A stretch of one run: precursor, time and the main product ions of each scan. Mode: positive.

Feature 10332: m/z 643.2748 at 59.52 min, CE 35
strong (>30%): 522.2905
weak (<5%): 478.2593 520.2746 611.2594 625.4076

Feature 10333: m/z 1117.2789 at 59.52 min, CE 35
strong (>30%): 341.2964 519.5243 531.5023 657.6832 906.5333 936.5002 947.5449 954.3717 993.5916 1002.7239 1080.2690 1098.6023 1099.9762
medium (5-30%): 610.1996 681.6612 744.2269 757.3589 909.6946 935.4788 1040.9493 1066.5884

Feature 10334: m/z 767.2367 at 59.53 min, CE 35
strong (>30%): 271.1466 302.2364 633.3380 748.4113 749.5208
medium (5-30%): 268.2686 301.3162 303.2998 396.2997 449.3435 470.3605 494.4449 519.2757 520.3989 549.2979 574.1769 586.3712 591.6135 599.2570 604.7944 616.1058 631.4310 645.6147 667.4936 680.6312 686.3886 707.6581 730.3364

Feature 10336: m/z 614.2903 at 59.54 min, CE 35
strong (>30%): 406.3891 569.3107 595.5275 596.3956
medium (5-30%): 283.2358 316.2928 355.1933 383.4014 418.4133 420.3632 427.2968 434.6880 448.8828 450.3193 477.4177 491.2748 523.1309 527.5581 528.4276 531.9064 563.8708 567.1677 570.0528 577.8644 584.2261 597.2570 599.7835 605.2935

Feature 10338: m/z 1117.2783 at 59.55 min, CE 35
strong (>30%): 878.1693 1080.3760 1098.6245
medium (5-30%): 397.1592 573.2708 585.2310 600.4381 617.2247 629.4296 789.1904 852.2112 936.2444 954.5232 969.7888 971.0833 972.2544 986.6718 990.2192 1008.0710 1015.1096 1037.4136 1062.3022 1072.5408 1073.4495 1087.1962
weak (<5%): 546.2330

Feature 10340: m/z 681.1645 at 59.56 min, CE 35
strong (>30%): 301.1684 549.2165
medium (5-30%): 286.2027 505.2338 594.9250 662.4095 663.3942
weak (<5%): 258.1105 463.1631

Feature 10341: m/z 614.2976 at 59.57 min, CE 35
strong (>30%): 569.4439 595.3809 596.3521
medium (5-30%): 349.0391 365.2204 401.3574 405.0607 430.7999 431.9645 448.3460 449.2061 449.9484 452.3256 460.0278 461.2981 518.2269 533.0963 541.6915 546.7198 552.0875 570.4200 578.2656 579.4485 581.2471 585.5411 589.7631 597.5226 598.3068

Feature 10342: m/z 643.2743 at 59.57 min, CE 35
strong (>30%): 522.2803 523.3036
medium (5-30%): 478.2626
weak (<5%): 520.2619 611.3395

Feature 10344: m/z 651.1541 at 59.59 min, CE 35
strong (>30%): 271.0710 519.1375
medium (5-30%): 272.0410 520.2137 565.1507
weak (<5%): 433.1584 475.1906

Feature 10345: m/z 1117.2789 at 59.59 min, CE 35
strong (>30%): 617.3551 936.7800 957.9059 1099.6031
medium (5-30%): 366.1038 475.3594 496.6073 553.5414 586.2934 599.2992 618.1048 629.5994 631.1497 645.4775 700.7843 804.3978 861.4692 941.9215 955.6943 956.8531 973.5226 994.5211 1005.1792 1014.4329 1021.9926 1033.4698 1088.7072 1100.6670

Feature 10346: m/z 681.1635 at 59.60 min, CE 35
strong (>30%): 301.0964 549.2303
medium (5-30%): 286.1101 463.1314 595.2415
weak (<5%): 433.1501 505.0078 662.5001

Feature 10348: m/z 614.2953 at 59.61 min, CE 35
strong (>30%): 568.5551 569.5582 595.5441 596.4221
medium (5-30%): 353.3963 397.3751 420.3591 448.7660 449.9818 461.4415 467.3488 496.6774 522.2223 526.8089 527.9608 547.3489 549.5225 551.2683 553.1964 570.6136 577.3956 578.4847 579.2475 586.2474 587.4003 597.5670 599.4340 603.7861

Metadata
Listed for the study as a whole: Petroselinum crispum, blank sample
MS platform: LTQ-FT (Thermo Fisher Scientific)
Run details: tissue: shoot; treatment: cultivation shelf grown; cultivar: Paramount; organism: Petroselinum crispum
Project: LC-MS analysis of parsley
Repository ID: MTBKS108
